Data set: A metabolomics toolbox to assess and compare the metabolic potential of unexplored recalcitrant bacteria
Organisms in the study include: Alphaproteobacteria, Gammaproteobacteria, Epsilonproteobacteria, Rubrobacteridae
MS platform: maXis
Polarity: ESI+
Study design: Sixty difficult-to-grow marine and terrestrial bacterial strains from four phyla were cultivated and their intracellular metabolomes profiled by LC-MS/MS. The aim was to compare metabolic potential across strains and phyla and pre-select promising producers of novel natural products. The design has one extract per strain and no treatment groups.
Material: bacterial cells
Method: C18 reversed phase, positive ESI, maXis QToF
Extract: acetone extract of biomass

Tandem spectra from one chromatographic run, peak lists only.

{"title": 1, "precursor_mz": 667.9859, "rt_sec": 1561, "peak_mz": [310.283, 309.280, 83.086], "rel_int": [204, 999, 65]}

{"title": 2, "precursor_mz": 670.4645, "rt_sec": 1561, "peak_mz": [670.464, 310.283, 309.280], "rel_int": [999, 10, 37]}

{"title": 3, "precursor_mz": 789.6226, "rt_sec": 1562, "peak_mz": [789.623, 671.466, 670.966, 670.464, 657.456], "rel_int": [999, 37, 114, 122, 30]}

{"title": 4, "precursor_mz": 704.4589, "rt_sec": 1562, "peak_mz": [671.968, 671.467, 670.965, 670.464], "rel_int": [101, 337, 854, 999]}

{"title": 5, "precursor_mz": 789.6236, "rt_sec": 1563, "peak_mz": [789.622, 670.966, 670.463, 657.456, 617.515], "rel_int": [999, 53, 63, 13, 16]}

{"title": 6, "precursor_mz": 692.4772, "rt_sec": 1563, "peak_mz": [692.477, 658.958, 658.460, 657.958, 657.456, 310.281, 309.279], "rel_int": [999, 13, 33, 79, 95, 10, 48]}

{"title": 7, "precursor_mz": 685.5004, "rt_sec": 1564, "peak_mz": [683.977, 648.951, 619.520, 618.515, 617.512, 90.977], "rel_int": [51, 78, 76, 384, 999, 118]}

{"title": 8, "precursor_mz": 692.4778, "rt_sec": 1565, "peak_mz": [692.478, 658.460, 657.959, 657.458, 310.283, 309.280], "rel_int": [999, 11, 19, 25, 10, 40]}

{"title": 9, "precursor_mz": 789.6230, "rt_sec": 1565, "peak_mz": [789.622, 787.625, 670.966, 670.462, 617.512], "rel_int": [999, 9, 12, 13, 11]}

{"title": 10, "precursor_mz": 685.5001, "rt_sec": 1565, "peak_mz": [683.974, 683.472, 683.437, 648.951, 619.519, 618.516, 617.512, 90.977], "rel_int": [55, 58, 55, 57, 100, 464, 999, 126]}

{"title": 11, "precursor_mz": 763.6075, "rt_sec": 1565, "peak_mz": [763.607, 761.638, 704.603, 703.598, 693.479, 692.980, 500.396, 236.149, 96.081, 70.065], "rel_int": [999, 51, 54, 102, 63, 115, 46, 101, 44, 32]}

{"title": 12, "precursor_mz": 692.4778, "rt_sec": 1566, "peak_mz": [692.477, 657.456, 310.284, 309.280], "rel_int": [999, 8, 9, 50]}

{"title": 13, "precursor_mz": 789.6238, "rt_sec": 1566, "peak_mz": [789.622, 787.622, 670.465, 617.512], "rel_int": [999, 6, 7, 12]}

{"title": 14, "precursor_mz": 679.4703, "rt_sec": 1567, "peak_mz": [679.469, 648.450, 309.279, 283.263], "rel_int": [999, 28, 24, 17]}

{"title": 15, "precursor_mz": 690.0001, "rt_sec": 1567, "peak_mz": [657.456, 310.283, 309.280], "rel_int": [43, 176, 999]}

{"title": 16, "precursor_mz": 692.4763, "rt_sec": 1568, "peak_mz": [692.477, 310.283, 309.280], "rel_int": [999, 16, 65]}

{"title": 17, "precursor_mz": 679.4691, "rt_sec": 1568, "peak_mz": [679.468, 677.483, 648.450, 309.280, 283.264], "rel_int": [999, 10, 11, 20, 20]}

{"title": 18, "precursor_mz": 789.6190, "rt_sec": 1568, "peak_mz": [789.622, 787.628], "rel_int": [999, 9]}

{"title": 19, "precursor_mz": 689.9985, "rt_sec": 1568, "peak_mz": [310.283, 309.280, 69.070], "rel_int": [233, 999, 49]}

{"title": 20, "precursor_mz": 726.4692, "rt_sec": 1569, "peak_mz": [693.983, 693.481, 692.979, 692.477, 129.988], "rel_int": [129, 299, 828, 999, 55]}

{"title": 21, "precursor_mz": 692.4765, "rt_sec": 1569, "peak_mz": [692.477, 310.284, 309.280], "rel_int": [999, 15, 60]}

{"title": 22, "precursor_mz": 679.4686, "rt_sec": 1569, "peak_mz": [679.469, 677.581, 309.280, 283.263, 70.065], "rel_int": [999, 12, 22, 23, 8]}

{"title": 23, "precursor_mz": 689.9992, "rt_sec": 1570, "peak_mz": [310.283, 309.280, 95.086, 69.070], "rel_int": [257, 999, 46, 43]}

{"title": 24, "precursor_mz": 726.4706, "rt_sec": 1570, "peak_mz": [693.982, 693.480, 692.979, 692.477], "rel_int": [98, 332, 770, 999]}

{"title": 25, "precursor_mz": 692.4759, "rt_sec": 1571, "peak_mz": [692.478, 310.283, 309.280], "rel_int": [999, 16, 56]}

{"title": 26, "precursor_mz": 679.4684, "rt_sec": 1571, "peak_mz": [679.470, 677.583, 310.286, 309.280, 284.268, 283.264, 115.086, 70.065], "rel_int": [999, 9, 5, 17, 7, 20, 5, 6]}

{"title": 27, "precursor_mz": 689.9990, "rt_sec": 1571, "peak_mz": [310.283, 309.280, 83.086], "rel_int": [225, 999, 40]}

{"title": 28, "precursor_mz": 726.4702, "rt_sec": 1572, "peak_mz": [693.982, 693.481, 692.979, 692.477], "rel_int": [111, 337, 773, 999]}

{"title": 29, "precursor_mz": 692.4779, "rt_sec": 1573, "peak_mz": [692.477, 310.283, 309.279], "rel_int": [999, 14, 48]}

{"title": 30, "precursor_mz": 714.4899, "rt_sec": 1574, "peak_mz": [714.490, 680.976, 680.474, 679.970, 679.470, 309.280, 265.963, 129.989], "rel_int": [999, 26, 106, 167, 237, 41, 37, 23]}

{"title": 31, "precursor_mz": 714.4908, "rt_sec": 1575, "peak_mz": [714.491, 680.975, 680.474, 679.971, 679.470, 310.283, 309.281, 265.963], "rel_int": [999, 8, 23, 38, 58, 14, 45, 25]}

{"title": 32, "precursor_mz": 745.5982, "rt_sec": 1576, "peak_mz": [745.596, 715.494, 714.992, 714.490, 692.977, 692.477, 679.970, 679.471], "rel_int": [999, 66, 313, 362, 43, 92, 48, 52]}

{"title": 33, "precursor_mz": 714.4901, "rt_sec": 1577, "peak_mz": [714.489, 679.970, 679.470, 310.282, 309.280, 304.974, 265.962, 129.987], "rel_int": [999, 10, 6, 14, 60, 7, 14, 8]}

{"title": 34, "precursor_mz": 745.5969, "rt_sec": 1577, "peak_mz": [745.596, 715.494, 714.991, 714.490, 693.480, 692.978, 692.477, 679.970, 679.470], "rel_int": [999, 72, 232, 363, 21, 21, 36, 28, 17]}

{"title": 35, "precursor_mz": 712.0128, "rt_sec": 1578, "peak_mz": [712.012, 679.972, 679.470, 310.283, 309.279, 304.972, 265.963, 129.988, 83.086, 81.070, 69.069], "rel_int": [58, 52, 61, 208, 999, 51, 133, 68, 42, 52, 43]}

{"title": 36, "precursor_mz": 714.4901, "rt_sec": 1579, "peak_mz": [714.490, 310.284, 309.280, 265.963], "rel_int": [999, 16, 51, 6]}

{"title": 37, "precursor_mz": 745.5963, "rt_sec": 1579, "peak_mz": [745.596, 715.996, 715.494, 714.991, 714.490, 692.977, 691.602], "rel_int": [999, 22, 95, 284, 419, 19, 18]}

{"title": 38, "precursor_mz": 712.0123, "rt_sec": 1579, "peak_mz": [712.012, 310.283, 309.280, 304.974, 265.962, 81.070, 69.070], "rel_int": [61, 211, 999, 44, 70, 50, 42]}

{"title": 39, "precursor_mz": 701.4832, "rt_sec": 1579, "peak_mz": [701.481, 699.565, 309.280, 226.951, 90.977], "rel_int": [999, 57, 22, 40, 24]}

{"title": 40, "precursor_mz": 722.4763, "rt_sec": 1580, "peak_mz": [722.478, 720.585, 719.583, 692.479, 309.280], "rel_int": [999, 208, 36, 61, 34]}
